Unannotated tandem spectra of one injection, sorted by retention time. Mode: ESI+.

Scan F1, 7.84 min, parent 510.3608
MZ <- c(107.0842, 115.0723, 126.9248, 133.1012, 156.1014, 168.8748, 173.0898, 177.0920, 202.9942, 203.1898, 224.1087, 265.1469, 292.2485, 306.9728, 308.1690, 318.2268, 361.4179, 397.2415, 407.3123, 429.2874, 431.2528, 443.3148, 451.7889, 465.0257, 467.3477, 468.3551, 500.8813, 507.3629)
rel <- c(13, 11, 14, 15, 13, 16, 14, 13, 12, 13, 13, 12, 12, 11, 11, 13, 15, 13, 15, 19, 13, 23, 12, 15, 100, 30, 12, 37)

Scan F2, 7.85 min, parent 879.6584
MZ <- c(97.1107, 155.1042, 161.0571, 190.1265, 211.8377, 233.1154, 234.1189, 251.1323, 307.1485, 330.2398, 371.2352, 405.1800, 413.2659, 417.3236, 429.2996, 435.2513, 477.3576, 489.3538, 490.3635, 491.3531, 619.3435, 637.4435, 703.4873, 788.7163, 876.5706, 877.5764, 877.6457, 877.7161)
rel <- c(11, 14, 12, 10, 11, 100, 19, 15, 10, 10, 10, 10, 20, 10, 13, 14, 10, 97, 36, 32, 12, 10, 11, 10, 12, 15, 23, 11)

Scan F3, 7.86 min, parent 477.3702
MZ <- c(153.0973, 164.1228, 167.1093, 193.0856, 195.1025, 221.1151, 228.7649, 232.1309, 248.0435, 257.8539, 262.0250, 285.0994, 288.8454, 301.1302, 304.8269, 307.1924, 318.2128, 326.3055, 338.3844, 345.2780, 375.2099, 377.3045, 398.0348, 419.0263, 423.4587, 442.3496, 475.3402, 475.6783)
rel <- c(79, 66, 55, 54, 55, 64, 57, 64, 58, 57, 82, 69, 54, 55, 69, 100, 60, 66, 72, 60, 70, 69, 54, 61, 64, 61, 55, 63)

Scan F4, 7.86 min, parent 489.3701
MZ <- c(49.9327, 91.0491, 92.0614, 115.0553, 143.0182, 150.9006, 158.0930, 171.0838, 171.1176, 188.8482, 208.2324, 208.8786, 210.2546, 231.0958, 233.1159, 234.1171, 235.1273, 243.1321, 251.1223, 312.2916, 328.3850, 351.2044, 375.2600, 428.7787, 447.3493, 486.3658, 487.3202, 487.3719)
rel <- c(5, 3, 5, 4, 4, 4, 3, 5, 4, 4, 3, 4, 4, 3, 100, 17, 7, 5, 4, 3, 3, 4, 3, 3, 4, 5, 4, 4)

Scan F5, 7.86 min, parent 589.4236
MZ <- c(99.0427, 119.0858, 121.9077, 190.1073, 235.1321, 263.1583, 289.1835, 303.1577, 314.1428, 315.1571, 321.2601, 330.9486, 331.1432, 333.1670, 334.1685, 335.1770, 365.1552, 406.3017, 516.3685, 521.3129, 552.4025, 553.3865, 554.3735, 586.4176, 586.4609, 587.3871, 587.4089, 587.4225)
rel <- c(9, 8, 9, 10, 11, 19, 9, 9, 9, 9, 9, 11, 20, 100, 13, 13, 9, 9, 9, 14, 10, 9, 9, 11, 11, 18, 34, 11)

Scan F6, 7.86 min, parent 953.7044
MZ <- c(110.1264, 233.1155, 234.1164, 235.1323, 249.1472, 347.1762, 375.2177, 375.2484, 429.2539, 437.2119, 477.3535, 480.3722, 481.9355, 483.3395, 487.3377, 489.3552, 490.3629, 491.3712, 492.3731, 533.3756, 565.4344, 631.4131, 697.3719, 697.9918, 909.6262, 950.6322, 950.6826, 951.6658)
rel <- c(14, 100, 26, 30, 14, 16, 12, 13, 12, 14, 24, 13, 14, 16, 13, 85, 33, 72, 19, 13, 14, 13, 13, 12, 12, 12, 12, 15)

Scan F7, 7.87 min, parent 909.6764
MZ <- c(69.0678, 123.0830, 129.9910, 191.1012, 197.9768, 233.1111, 273.1068, 393.2211, 401.2213, 429.2442, 447.3379, 449.2565, 483.3817, 489.3561, 495.3381, 551.4261, 555.2292, 569.3665, 609.2939, 609.4117, 649.4268, 679.6209, 703.5276, 752.5110, 763.5048, 906.6309, 907.5699, 907.6323)
rel <- c(39, 49, 80, 55, 40, 39, 44, 43, 57, 48, 52, 60, 38, 39, 44, 44, 41, 41, 43, 41, 64, 39, 46, 50, 52, 100, 69, 82)

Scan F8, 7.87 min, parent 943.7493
MZ <- c(123.9626, 191.1122, 219.0971, 233.1143, 234.1235, 279.1654, 293.2149, 324.2539, 351.2067, 365.1841, 429.2813, 470.2637, 477.3531, 477.4335, 478.3564, 479.3658, 480.3649, 489.3573, 490.3523, 491.3635, 492.3618, 494.3454, 547.3942, 631.4148, 687.4612, 703.4453, 885.6000, 941.6384)
rel <- c(4, 4, 4, 6, 4, 4, 4, 5, 4, 5, 4, 4, 100, 6, 33, 8, 4, 14, 6, 8, 4, 4, 5, 5, 4, 4, 4, 5)

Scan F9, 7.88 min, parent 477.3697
MZ <- c(175.0788, 184.8389, 215.9970, 236.7714, 284.7672, 304.9625, 321.9985, 333.2427, 333.8419, 348.2852, 363.2844, 406.1617, 413.2620, 421.3011, 421.7502, 435.3205, 439.3103, 444.3011, 457.3562, 459.3371, 459.3870, 460.3593, 462.2343, 473.4432, 474.4216, 475.2059, 475.3256, 475.3676)
rel <- c(60, 43, 49, 55, 40, 52, 41, 37, 49, 57, 44, 51, 49, 50, 44, 56, 47, 72, 60, 47, 43, 38, 53, 43, 41, 65, 100, 71)

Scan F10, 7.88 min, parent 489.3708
MZ <- c(61.0873, 101.0577, 103.0727, 105.0587, 134.1056, 152.0731, 158.0705, 194.9888, 215.1123, 233.1151, 234.1174, 235.1338, 274.1366, 369.2175, 370.2461, 375.2756, 405.7049, 465.8112, 470.2898, 473.3551, 486.3025, 486.4122, 487.4258, 487.8254)
rel <- c(4, 5, 5, 5, 6, 5, 5, 4, 6, 100, 18, 6, 5, 7, 5, 5, 5, 4, 4, 8, 4, 4, 8, 4)

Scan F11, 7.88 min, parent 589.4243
MZ <- c(151.0888, 193.0830, 219.8042, 233.1171, 235.1336, 246.9393, 263.1314, 271.1715, 272.8967, 287.1616, 289.1431, 315.0954, 315.1553, 331.1547, 332.1908, 333.1661, 334.1698, 335.1813, 347.1875, 413.6704, 419.3173, 521.3638, 553.3661, 554.3629, 587.4000, 587.4366, 587.5179, 587.7237)
rel <- c(8, 8, 8, 18, 7, 8, 7, 8, 9, 8, 8, 8, 20, 9, 7, 100, 36, 11, 8, 8, 9, 11, 8, 8, 19, 16, 8, 8)

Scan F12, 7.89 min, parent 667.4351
MZ <- c(56.9883, 104.9928, 111.0899, 147.1163, 156.9823, 177.0125, 203.0493, 209.1202, 223.0919, 226.9430, 239.1241, 254.0775, 315.1532, 339.2887, 347.2246, 351.2120, 353.2204, 355.3459, 370.2652, 507.3540, 599.4261, 600.4334, 601.4426, 621.4168, 622.4145, 664.4773, 664.5334, 665.4877)
rel <- c(8, 11, 7, 7, 7, 7, 7, 7, 7, 7, 7, 7, 10, 7, 7, 7, 14, 7, 8, 11, 100, 43, 17, 16, 26, 25, 10, 50)

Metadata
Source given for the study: LapTop
Mass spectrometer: maXis
Study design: 47 runs from 96-well plate positions, measured on a maXis instrument.
Title: LapTop v2
